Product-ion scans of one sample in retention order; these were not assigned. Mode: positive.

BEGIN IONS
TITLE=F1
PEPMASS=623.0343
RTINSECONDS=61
287.9467 7
289.9442 14
291.9370 6
331.9551 10
351.9586 12
373.9636 8
391.9834 7
393.9695 26
413.9808 16
415.9742 19
455.9895 27
475.9951 26
477.9887 40
540.0075 99
541.0071 14
558.0198 36
559.0283 8
623.0336 100
END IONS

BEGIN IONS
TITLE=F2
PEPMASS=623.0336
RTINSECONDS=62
204.9760 6
288.9327 6
290.9311 8
331.9564 11
351.9612 11
393.9678 25
395.9714 8
411.9786 6
413.9765 23
415.9727 17
455.9909 20
476.0017 16
477.9861 43
540.0056 100
541.0105 14
558.0151 51
559.0239 6
623.0325 83
END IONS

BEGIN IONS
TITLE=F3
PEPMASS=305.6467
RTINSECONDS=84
70.0608 21
71.0646 8
72.0755 10
84.0397 54
102.0513 22
110.0686 100
111.0703 10
166.0613 10
169.1333 10
176.0784 13
215.1380 32
216.1394 9
221.1031 52
222.1058 11
239.1149 15
249.0988 24
263.1155 10
267.1082 15
END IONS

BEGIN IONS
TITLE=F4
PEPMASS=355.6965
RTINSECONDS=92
70.0607 15
84.0404 10
84.0763 28
86.0933 11
102.0530 7
110.0686 35
116.0671 12
129.0995 100
130.1038 8
167.0823 6
169.0933 8
195.1160 6
222.1229 7
239.1137 8
240.1354 24
256.1677 6
258.1476 12
267.1073 9
END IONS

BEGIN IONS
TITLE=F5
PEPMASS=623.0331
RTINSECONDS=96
125.9902 10
291.9405 9
331.9535 13
351.9676 8
393.9741 17
411.9811 6
413.9759 16
415.9713 12
455.9900 26
457.9764 6
475.9971 25
477.9885 32
478.9966 8
540.0079 77
541.0167 11
558.0142 41
559.0225 6
623.0358 100
END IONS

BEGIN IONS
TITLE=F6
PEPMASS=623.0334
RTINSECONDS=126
289.9443 12
311.9468 7
331.9543 17
333.9481 6
351.9593 13
353.9553 6
393.9713 19
413.9817 11
415.9744 12
455.9882 19
475.9917 22
477.9911 39
478.9950 7
540.0073 100
541.0232 8
558.0179 33
559.0281 6
623.0347 60
END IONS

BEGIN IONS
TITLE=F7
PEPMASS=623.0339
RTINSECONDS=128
289.9429 8
290.9286 9
329.9601 11
331.9557 16
351.9609 14
393.9716 18
395.9669 8
413.9803 21
415.9753 18
455.9878 14
475.9984 26
477.9890 49
478.9909 8
494.0045 7
540.0060 100
541.0071 13
558.0163 40
623.0336 77
END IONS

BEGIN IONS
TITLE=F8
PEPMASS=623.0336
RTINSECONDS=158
291.9388 8
331.9518 21
351.9653 13
353.9588 8
373.9652 10
391.9827 8
393.9692 28
394.9780 6
413.9827 22
415.9744 15
455.9885 16
457.9749 6
475.9953 30
477.9863 35
540.0096 100
541.0106 15
558.0165 38
623.0360 77
END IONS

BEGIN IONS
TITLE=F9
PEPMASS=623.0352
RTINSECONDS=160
289.9450 8
291.9403 9
292.9231 7
331.9602 6
333.9580 6
351.9666 10
393.9756 18
413.9792 14
415.9733 14
455.9890 18
457.9901 7
475.9910 29
476.9886 6
477.9915 39
540.0070 100
541.0056 10
558.0168 32
623.0304 75
END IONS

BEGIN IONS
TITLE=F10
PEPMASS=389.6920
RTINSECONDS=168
70.0602 49
84.0395 26
86.0918 21
102.0512 19
110.0685 100
111.0727 13
112.0476 13
162.1050 10
167.0789 9
199.1076 20
215.1392 67
221.1037 14
227.1045 28
231.0969 13
249.1000 11
267.1101 15
356.1496 9
378.1417 15
END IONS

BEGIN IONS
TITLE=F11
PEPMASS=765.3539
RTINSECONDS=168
244.1299 24
245.1297 11
297.1168 14
341.1839 100
342.1850 21
343.1920 8
408.1609 5
425.1831 18
426.1874 5
END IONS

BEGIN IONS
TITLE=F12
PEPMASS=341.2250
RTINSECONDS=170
84.0409 14
84.0760 19
86.0939 8
110.0685 100
112.1081 6
115.0832 6
129.0997 14
136.0802 8
157.1065 5
227.1186 6
241.1390 7
254.1767 6
280.1673 15
281.1699 7
END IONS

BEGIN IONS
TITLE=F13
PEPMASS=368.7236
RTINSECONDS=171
70.0609 32
84.0770 26
110.0679 10
129.0996 100
130.1035 7
131.0786 6
141.1007 7
147.1107 10
199.1082 8
209.1278 8
226.1548 31
227.1590 6
244.1671 19
245.1682 5
297.1952 7
323.2083 8
337.1879 5
366.2141 5
END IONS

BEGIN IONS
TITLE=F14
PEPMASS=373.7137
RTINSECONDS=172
70.0609 90
84.0401 28
84.0762 52
86.0932 28
98.0569 19
102.0530 12
110.0676 77
115.0835 14
116.0673 23
126.0527 21
127.0842 41
129.0999 100
136.0736 18
155.0814 21
186.1214 31
227.1124 15
244.1400 12
283.1772 18
END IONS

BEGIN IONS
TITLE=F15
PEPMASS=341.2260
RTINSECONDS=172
70.0604 19
84.0773 16
86.0914 14
110.0687 100
113.0691 7
115.0847 8
120.0771 10
129.1006 14
136.0740 17
155.0879 6
185.1277 13
226.1499 6
236.1767 6
240.1410 6
253.1655 10
274.2138 8
276.1707 14
280.1661 27
END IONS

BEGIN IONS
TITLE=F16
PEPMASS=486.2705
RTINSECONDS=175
70.0603 58
98.0575 16
110.0677 9
126.0535 38
127.0845 100
129.1008 36
147.0752 10
155.0794 78
167.1148 14
186.1246 18
195.1127 27
244.1306 52
252.1360 19
283.1801 62
312.1794 14
380.2320 70
381.2313 15
477.2824 21
END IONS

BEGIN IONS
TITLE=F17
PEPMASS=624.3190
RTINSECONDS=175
477.9917 5
540.0094 14
558.0165 5
622.0304 100
END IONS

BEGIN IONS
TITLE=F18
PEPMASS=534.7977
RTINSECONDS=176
70.0602 30
98.0563 18
126.0526 37
127.0843 86
129.1006 33
155.0801 100
156.0851 16
167.1174 16
186.1244 20
195.1119 28
244.1300 51
252.1360 19
283.1773 35
360.7071 17
380.2310 45
381.2370 13
409.2328 12
477.2845 16
END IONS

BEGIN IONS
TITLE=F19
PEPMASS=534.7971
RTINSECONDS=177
70.0610 42
98.0571 19
126.0521 36
127.0843 98
129.0995 21
155.0803 100
167.1151 17
186.1231 11
195.1125 26
244.1294 42
252.1348 21
283.1779 44
349.1847 9
360.7040 11
380.2311 56
381.2337 9
477.2833 18
526.2981 13
END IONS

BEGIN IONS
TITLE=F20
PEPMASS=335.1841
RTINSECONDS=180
70.0606 11
72.0754 14
84.0411 11
84.0789 12
86.0922 10
110.0681 12
120.0634 15
124.0845 33
129.1003 12
180.0769 11
208.1106 10
209.1044 16
235.1189 22
253.1311 12
263.1157 27
264.0983 19
281.1253 100
320.1364 15
END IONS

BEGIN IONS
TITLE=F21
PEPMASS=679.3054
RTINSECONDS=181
70.0610 30
110.0680 100
127.0848 51
129.0999 38
155.0808 58
157.0967 38
185.0915 18
213.0888 19
244.1300 41
283.1388 19
283.1747 20
320.1727 25
332.1454 47
348.1653 70
349.1707 26
380.2348 33
560.2531 20
679.3019 47
END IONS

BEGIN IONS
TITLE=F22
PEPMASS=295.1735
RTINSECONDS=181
70.0600 27
74.0552 26
84.0410 18
84.0766 21
86.0922 66
101.0684 21
104.0502 23
110.0679 35
129.0997 44
130.0837 19
136.0739 32
142.1197 16
147.1108 56
156.0741 31
169.1326 22
187.1438 66
201.1204 17
244.1661 100
END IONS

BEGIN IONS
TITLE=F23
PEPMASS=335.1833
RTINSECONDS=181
70.0625 9
72.0760 10
86.0924 15
102.0542 17
110.0685 24
120.0669 11
124.0851 18
129.0990 12
151.0055 9
180.0738 17
209.1055 11
235.1207 30
253.1268 14
263.1130 23
264.1060 9
281.1251 100
282.1317 14
320.1367 22
END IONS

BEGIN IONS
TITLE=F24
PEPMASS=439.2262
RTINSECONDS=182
70.0607 29
72.0757 25
110.0680 100
143.1162 29
171.1141 14
199.1069 23
215.1391 71
221.1036 21
227.1041 33
267.1101 25
334.1908 12
352.1995 11
354.1731 24
354.6745 14
356.1490 21
378.1428 14
396.1540 22
424.1476 16
END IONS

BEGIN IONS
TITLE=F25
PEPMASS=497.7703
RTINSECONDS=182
70.0607 9
84.0766 22
86.0923 9
110.0694 13
120.0789 8
129.0993 100
132.1018 10
195.1137 15
197.1283 9
222.1244 23
223.1129 7
240.1352 72
243.1336 22
286.1409 10
351.1677 14
369.1775 47
370.1824 8
387.1887 7
END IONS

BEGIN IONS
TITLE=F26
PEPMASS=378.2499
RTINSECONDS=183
70.0603 43
86.0921 39
95.0559 19
110.0684 34
112.0835 30
115.0834 21
129.1012 25
158.0913 19
175.1171 72
197.1016 21
223.1232 20
225.1727 32
241.1306 100
255.1464 58
258.1544 71
272.1726 82
371.2408 24
378.2494 91
END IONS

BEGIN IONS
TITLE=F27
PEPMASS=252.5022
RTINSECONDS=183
70.0600 35
84.0766 7
86.0921 42
112.0835 14
115.0841 11
116.0673 10
129.1001 11
138.0633 17
157.1076 7
158.0907 11
164.0714 8
175.1183 61
185.1036 19
199.1070 18
214.1280 7
223.1206 27
241.1306 100
242.1318 18
END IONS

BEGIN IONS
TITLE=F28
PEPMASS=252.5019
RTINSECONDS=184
70.0602 28
84.0772 18
86.0930 40
110.0640 11
112.0831 17
115.0839 11
120.0790 9
129.0992 15
130.0960 8
136.0733 7
138.0626 19
164.0713 9
175.1191 45
185.1005 15
199.1047 10
223.1174 23
241.1297 100
242.1297 7
END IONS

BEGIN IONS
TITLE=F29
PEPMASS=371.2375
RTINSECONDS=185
70.0608 8
72.0764 8
84.0411 10
84.0771 36
86.0932 25
87.0522 7
110.0684 20
120.0779 12
129.1001 100
130.1032 12
136.0725 7
139.0839 8
171.1130 7
200.1400 10
222.1240 7
240.1315 12
241.1319 7
258.1497 7
END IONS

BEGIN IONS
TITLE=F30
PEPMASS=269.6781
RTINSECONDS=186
70.0605 13
83.0573 5
86.0927 13
110.0682 100
111.0731 7
112.0849 17
123.0522 4
131.0019 4
140.0820 4
175.1172 6
213.1344 15
225.1724 9
END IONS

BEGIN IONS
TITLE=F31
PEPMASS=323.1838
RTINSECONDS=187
72.0748 14
84.0407 31
84.0777 15
86.0925 40
102.0516 20
110.0684 36
112.0830 29
120.0775 13
129.1010 13
185.1024 14
197.1280 14
209.0942 14
240.1470 13
241.1323 12
251.1154 19
268.1421 41
269.1260 100
286.1500 46
END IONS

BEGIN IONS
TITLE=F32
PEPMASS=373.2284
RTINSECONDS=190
84.0766 56
86.0925 38
88.0356 8
110.0683 5
129.1001 100
130.1018 5
132.0995 5
141.1017 8
156.0995 13
195.1129 5
201.1235 50
202.1268 5
240.1344 27
241.1360 5
243.1695 7
252.1718 5
258.1425 7
260.1992 16
END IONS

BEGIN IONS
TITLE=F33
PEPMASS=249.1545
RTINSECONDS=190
69.0658 7
84.0766 100
85.0357 11
85.0808 8
86.0926 47
88.0356 10
102.0530 5
110.0194 8
113.1052 11
129.0995 97
130.1017 5
139.0858 6
141.1008 12
156.1011 6
222.1216 5
240.1338 19
241.1166 8
243.1694 7
END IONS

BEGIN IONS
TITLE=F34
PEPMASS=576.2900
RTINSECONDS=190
84.0762 7
86.0923 11
110.0681 100
129.0998 19
130.0840 21
147.1101 14
213.0873 10
216.1330 7
234.1447 23
314.1343 8
320.1729 26
321.1765 21
348.1680 53
349.1708 12
371.1566 18
456.2453 11
560.2491 9
576.2902 24
END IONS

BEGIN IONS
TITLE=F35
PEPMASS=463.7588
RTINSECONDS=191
70.0607 33
84.0767 6
86.0905 9
102.0517 8
110.0665 15
115.0824 10
120.0773 8
129.0992 12
173.0925 16
173.1279 6
201.0900 11
211.1545 6
215.1393 100
216.1426 9
230.0779 6
269.1235 6
340.1599 17
357.1878 14
END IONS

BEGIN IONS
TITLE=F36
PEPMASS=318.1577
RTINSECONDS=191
84.0403 8
84.0767 30
86.0922 20
88.0353 18
101.1042 8
102.0487 6
110.0678 10
116.0680 16
120.0783 18
121.0810 9
129.1005 100
171.0749 7
172.0611 6
181.0602 6
201.1135 6
227.1098 9
231.1146 7
244.1626 8
END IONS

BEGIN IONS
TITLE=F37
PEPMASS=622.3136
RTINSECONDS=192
70.0609 34
84.0768 12
86.0930 11
129.1016 21
203.1029 100
212.1078 11
230.1191 10
231.0990 22
393.9704 23
413.9787 21
415.9743 20
455.9889 18
475.9912 30
477.9898 35
478.9883 9
540.0084 86
558.0173 36
601.3045 10
END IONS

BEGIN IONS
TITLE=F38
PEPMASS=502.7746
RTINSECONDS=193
70.0611 36
72.0770 42
74.0553 42
84.0401 88
86.0922 82
101.0671 66
112.0840 29
118.0834 53
145.0949 44
189.1233 48
227.1135 36
280.1649 69
328.1635 45
345.1891 85
446.2380 100
457.2063 43
458.2754 33
474.2341 86
END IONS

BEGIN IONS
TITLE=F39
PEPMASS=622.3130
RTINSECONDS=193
70.0611 14
84.0768 16
101.0683 14
113.0677 12
129.1013 21
136.0729 17
203.1028 34
231.0953 14
331.9581 28
393.9735 32
413.9754 21
415.9761 21
455.9861 14
475.9931 33
477.9903 46
540.0059 100
541.0175 16
558.0155 35
END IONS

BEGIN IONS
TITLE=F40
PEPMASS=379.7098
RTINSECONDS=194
70.0610 11
72.0759 12
84.0398 5
84.0761 14
86.0919 11
114.0888 6
129.0999 20
130.0837 17
136.0737 100
137.0768 9
143.1149 6
147.1110 19
159.1122 51
215.1390 14
235.1459 22
263.1377 8
310.1767 20
311.1782 7
END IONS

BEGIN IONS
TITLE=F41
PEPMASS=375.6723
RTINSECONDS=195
70.0605 13
84.0403 15
84.0768 41
86.0922 29
88.0368 14
98.0191 11
104.0488 20
120.0793 19
129.0994 100
143.0426 10
147.1093 12
171.0792 14
185.0558 31
203.0644 13
219.0793 21
240.1340 35
258.1491 11
260.1960 24
END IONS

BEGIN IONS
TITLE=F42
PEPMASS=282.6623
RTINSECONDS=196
70.0618 5
84.0409 5
86.0919 6
102.0502 5
103.0499 19
110.0684 12
112.0832 7
115.0809 6
120.0777 100
121.0781 5
129.1001 5
175.1187 10
229.1560 4
269.1281 7
271.1756 8
END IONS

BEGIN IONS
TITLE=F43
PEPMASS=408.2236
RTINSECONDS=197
70.0613 19
84.0407 35
86.0920 72
101.0684 16
110.0675 24
112.0834 15
129.1003 24
132.0989 30
136.0748 15
143.1156 33
183.1202 11
201.1236 16
255.1069 24
272.1376 35
341.1577 27
358.1856 50
369.1552 22
386.1801 100
END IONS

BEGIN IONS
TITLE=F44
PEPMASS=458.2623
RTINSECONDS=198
70.0611 21
84.0396 6
86.0915 20
115.0843 4
120.0799 6
127.0862 5
129.0997 15
155.0799 12
173.1300 6
215.1378 100
216.1426 11
223.1110 4
272.1602 15
273.1620 5
291.1435 18
END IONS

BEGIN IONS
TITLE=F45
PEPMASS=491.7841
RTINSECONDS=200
70.0603 29
84.0773 19
86.0932 100
102.0509 22
129.1006 19
183.1501 43
187.1068 28
187.1443 45
197.1274 37
203.1022 55
211.1442 30
226.1525 22
231.0981 43
244.1657 95
245.1694 25
291.1470 54
325.1888 44
358.2081 35
END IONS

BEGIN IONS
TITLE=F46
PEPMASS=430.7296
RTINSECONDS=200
84.0762 5
86.0930 25
129.1011 6
141.1004 10
156.1009 17
166.0854 5
183.1136 8
184.0948 5
197.1033 9
201.1231 100
202.1270 11
229.1190 6
255.1089 8
285.1698 6
312.1324 14
328.2105 8
383.1661 9
400.1968 15
END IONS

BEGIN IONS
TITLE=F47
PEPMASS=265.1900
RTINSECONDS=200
70.0612 10
72.0777 9
84.0761 21
85.0804 6
86.0920 49
87.0952 6
112.0825 9
117.0737 6
120.0784 24
121.0812 10
129.0999 100
130.1024 8
169.0972 6
186.1247 29
204.1303 7
209.0627 7
228.1765 6
246.1803 9
END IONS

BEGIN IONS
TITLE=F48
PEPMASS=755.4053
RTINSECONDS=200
70.0597 14
200.1031 22
214.1176 17
230.1130 100
231.1170 16
297.1581 21
314.1467 31
325.1551 19
327.2054 13
342.1790 16
343.1978 43
370.2459 20
385.2238 37
413.2174 39
481.2823 20
498.3038 31
526.2972 33
755.4058 14
END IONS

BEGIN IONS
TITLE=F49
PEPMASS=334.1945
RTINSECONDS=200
70.0602 27
86.0926 17
104.0498 16
110.0683 26
129.0999 15
130.0842 25
136.0737 69
146.0582 21
147.1104 19
169.1324 20
195.0877 23
221.1026 15
239.1149 100
240.1159 14
251.1043 29
278.1576 19
296.1347 16
322.1529 31
END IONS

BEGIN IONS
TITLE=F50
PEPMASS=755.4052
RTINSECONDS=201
70.0602 17
186.1258 14
200.1016 40
214.1199 34
230.1141 100
268.1667 13
285.1587 16
297.1548 13
314.1487 35
325.1533 26
327.2013 15
343.2030 39
385.2226 37
398.2397 20
413.2150 37
438.2389 19
498.3073 22
526.2979 25
END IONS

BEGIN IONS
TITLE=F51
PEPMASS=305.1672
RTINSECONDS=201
70.0603 5
84.0771 27
86.0928 28
110.0659 7
120.0770 16
129.1002 100
146.0567 7
159.0917 6
173.1259 35
184.1082 5
188.0674 10
199.1119 4
209.0929 15
226.1164 14
227.1032 7
244.1290 5
262.1403 4
294.1820 9
END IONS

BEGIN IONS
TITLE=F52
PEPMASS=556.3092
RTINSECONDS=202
70.0609 14
72.0764 10
86.0929 16
110.0680 6
127.0832 6
129.0991 11
133.0599 6
136.0762 8
183.1150 5
186.1231 9
193.0957 5
211.1461 5
212.1045 8
213.0881 19
214.1177 32
230.1140 100
231.1178 10
279.1348 6
END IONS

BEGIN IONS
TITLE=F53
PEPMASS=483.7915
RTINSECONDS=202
70.0614 19
84.0770 29
86.0924 67
110.0679 20
120.0781 13
129.1002 100
136.0730 14
141.1003 14
169.0953 30
175.1196 38
230.1507 16
254.1494 19
271.1784 19
282.1835 12
439.2641 26
456.2946 93
457.2982 22
483.7912 15
END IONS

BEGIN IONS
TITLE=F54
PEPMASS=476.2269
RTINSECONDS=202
84.0386 9
84.0771 13
86.0928 45
102.0516 12
120.0791 11
129.1004 22
141.1019 14
147.1109 18
156.1004 18
159.0747 15
181.0615 19
187.0686 15
201.1229 100
217.0838 13
227.0663 12
229.1177 15
245.0784 15
294.1858 13
END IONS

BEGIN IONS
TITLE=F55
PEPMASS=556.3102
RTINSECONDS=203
70.0601 20
72.0786 7
86.0927 10
110.0646 8
129.0989 8
136.0762 13
155.0792 10
186.1244 13
195.0739 7
197.1291 7
201.1257 9
212.1015 12
213.0925 8
214.1188 37
229.1175 7
230.1144 100
231.1189 7
249.1204 7
END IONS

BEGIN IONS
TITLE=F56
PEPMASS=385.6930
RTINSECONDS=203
74.0542 10
84.0768 21
86.0915 23
110.0682 8
120.0775 11
128.1040 8
129.1004 25
130.0849 29
136.0741 100
137.0786 10
147.1103 29
173.1274 47
201.1237 11
235.1445 27
251.1036 17
278.1523 7
279.1037 7
310.1761 18
END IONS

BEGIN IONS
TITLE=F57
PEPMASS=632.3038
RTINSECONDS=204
70.0604 24
86.0938 11
101.0678 23
102.0507 24
172.0616 26
173.0930 11
203.1025 100
229.1550 12
240.0974 11
241.0812 14
259.0956 30
266.1161 82
267.1161 11
301.1054 28
335.1714 39
363.1680 32
448.2590 13
476.2546 19
END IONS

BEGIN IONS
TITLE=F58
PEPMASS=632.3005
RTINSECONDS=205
70.0609 34
84.0405 11
86.0918 18
101.0673 17
102.0521 28
172.0591 31
186.0884 12
203.1027 100
259.0909 33
266.1142 84
267.1187 16
301.1062 32
302.1016 12
335.1746 26
363.1679 28
448.2597 19
476.2516 17
533.2712 13
END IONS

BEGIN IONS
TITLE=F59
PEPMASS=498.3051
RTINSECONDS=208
70.0604 8
86.0924 33
112.0836 8
115.0855 8
129.0643 5
136.0748 6
209.0922 11
226.1165 5
231.1703 14
240.1462 21
251.1148 17
268.1410 36
269.1424 5
286.1505 18
364.2010 7
399.2365 43
400.2382 10
498.3057 100
END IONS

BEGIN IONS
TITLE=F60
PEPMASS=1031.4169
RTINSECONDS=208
234.1083 38
245.0789 42
312.1514 18
333.1782 21
340.1494 25
342.0919 18
360.1036 72
409.1641 15
448.2027 18
455.1783 100
456.1779 22
473.1876 14
556.2191 15
584.2153 48
681.2390 15
699.2449 86
700.2513 33
798.3099 27
END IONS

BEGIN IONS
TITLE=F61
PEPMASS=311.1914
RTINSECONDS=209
70.0598 5
86.0924 86
110.0686 100
111.0717 6
136.0812 5
138.0638 8
157.1320 32
162.1002 18
166.0597 34
167.0646 6
181.1081 30
189.1124 5
207.1237 21
209.1027 22
219.0920 6
235.1197 56
236.1190 6
306.1592 7
END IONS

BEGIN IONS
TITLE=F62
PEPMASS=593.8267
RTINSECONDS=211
84.0406 44
84.0757 64
86.0923 34
101.0675 38
102.0516 37
118.0839 28
129.0993 58
183.1110 58
197.1639 23
229.1185 100
230.1157 37
241.0832 21
242.1511 30
370.2458 31
406.2442 24
406.7385 29
455.3345 29
483.3274 22
END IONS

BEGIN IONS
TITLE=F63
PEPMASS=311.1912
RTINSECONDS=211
86.0926 59
110.0685 100
111.0702 11
120.0800 7
129.0985 14
136.0775 9
138.0629 7
157.1311 27
162.0994 18
166.0612 28
181.1079 24
207.1228 20
209.1044 23
227.1135 8
235.1169 43
236.1216 7
237.0922 7
306.1581 10
END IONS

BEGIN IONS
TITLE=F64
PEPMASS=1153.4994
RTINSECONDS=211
294.1434 21
432.1385 22
519.1656 8
644.2906 22
648.2057 8
713.3074 9
731.3236 10
739.2905 11
776.2623 11
842.3453 10
860.3622 26
861.3693 9
877.3816 9
941.3435 28
942.3408 8
988.4240 26
989.4226 9
1153.5000 100
END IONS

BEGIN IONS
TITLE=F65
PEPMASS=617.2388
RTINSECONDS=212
84.0389 37
86.0925 73
102.0528 30
120.0783 47
129.0634 25
129.0987 32
185.1638 100
201.1252 36
213.1568 23
215.1388 26
263.1392 36
277.1179 25
387.1624 22
415.9756 26
455.9917 27
477.9844 24
540.0073 97
558.0106 27
END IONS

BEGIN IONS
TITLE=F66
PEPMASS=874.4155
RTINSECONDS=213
70.0594 6
86.0904 8
138.0497 9
189.0936 6
213.0886 18
229.0808 6
274.1070 6
284.1215 25
286.1421 9
342.1635 5
343.1271 7
355.1638 12
401.2050 100
402.2097 19
446.2353 5
456.2069 10
502.2539 13
874.4059 7
END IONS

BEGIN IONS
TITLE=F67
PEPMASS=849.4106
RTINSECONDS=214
110.0685 51
213.0865 18
235.1190 7
290.1733 14
314.1368 18
320.1736 24
348.1678 74
349.1707 14
371.1599 9
484.2399 12
502.2527 75
503.2568 13
560.2477 26
639.3101 8
661.2957 11
718.3147 9
831.4048 7
849.4102 100
END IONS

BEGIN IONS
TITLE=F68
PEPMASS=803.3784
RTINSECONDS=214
185.0925 30
217.0792 28
224.1037 33
242.1137 53
245.0771 44
280.1674 33
311.1370 75
327.2051 30
337.1903 32
371.1229 53
415.2566 100
424.2200 42
442.2273 30
472.2791 42
555.2050 61
573.2200 33
668.2876 52
686.3011 38
END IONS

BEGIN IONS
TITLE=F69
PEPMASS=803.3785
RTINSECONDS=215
167.0800 50
185.0910 51
217.0821 51
224.1020 56
231.1701 37
242.1155 77
245.0782 76
280.1671 37
298.1783 40
311.1354 100
327.2033 42
371.1207 59
415.2574 100
424.2180 46
472.2808 36
555.2002 66
650.2752 36
668.2911 47
END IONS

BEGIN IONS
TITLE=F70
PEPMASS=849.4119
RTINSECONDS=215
110.0687 33
213.0869 25
290.1735 10
314.1362 13
320.1714 22
348.1689 76
349.1700 13
484.2388 8
502.2515 72
503.2478 10
560.2479 22
561.2441 7
639.3163 11
661.2961 15
718.3149 9
808.0010 14
831.4000 9
849.4094 100
END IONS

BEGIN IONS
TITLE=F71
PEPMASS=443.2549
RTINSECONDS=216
70.0605 37
86.0925 82
102.0510 8
110.0679 18
120.0776 18
127.0851 9
129.0999 14
136.0739 20
173.1272 14
183.1176 10
187.1071 28
200.1384 16
201.1242 33
215.1025 10
215.1388 100
229.1549 26
230.1579 9
243.1344 10
END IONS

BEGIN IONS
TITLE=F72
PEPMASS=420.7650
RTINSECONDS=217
70.0602 28
84.0768 26
86.0923 100
120.0757 13
129.0999 44
136.0735 21
147.1123 21
155.0798 48
199.1809 37
215.1392 13
218.1514 29
284.1252 73
285.1261 16
300.1587 20
307.6795 19
331.2357 14
369.2126 14
397.2111 19
END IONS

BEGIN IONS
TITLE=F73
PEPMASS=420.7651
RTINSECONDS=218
70.0607 29
84.0758 11
86.0926 100
127.0844 17
129.1005 28
130.0859 15
147.1107 18
155.0800 51
187.0692 16
188.0724 10
199.1808 29
218.1490 21
256.1298 11
284.1247 85
285.1265 12
300.1573 13
307.6808 12
397.2110 16
END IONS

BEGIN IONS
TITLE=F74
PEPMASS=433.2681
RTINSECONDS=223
70.0604 10
84.0775 10
86.0924 50
110.0683 100
111.0712 13
116.0686 10
120.0764 13
129.0986 15
138.0635 9
157.1289 10
159.0741 18
175.1195 13
178.1326 22
223.1563 34
229.1540 32
257.1508 23
271.1762 10
376.2028 9
END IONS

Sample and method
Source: Homo sapiens
MS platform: maXis
Study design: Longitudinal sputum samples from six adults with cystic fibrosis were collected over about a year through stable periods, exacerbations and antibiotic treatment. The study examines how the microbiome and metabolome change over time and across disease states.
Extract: ethyl acetate and methanol
Material: sputum
Method: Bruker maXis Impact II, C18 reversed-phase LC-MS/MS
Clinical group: cystic fibrosis
Project: Longitudinal CF Sputum Samples
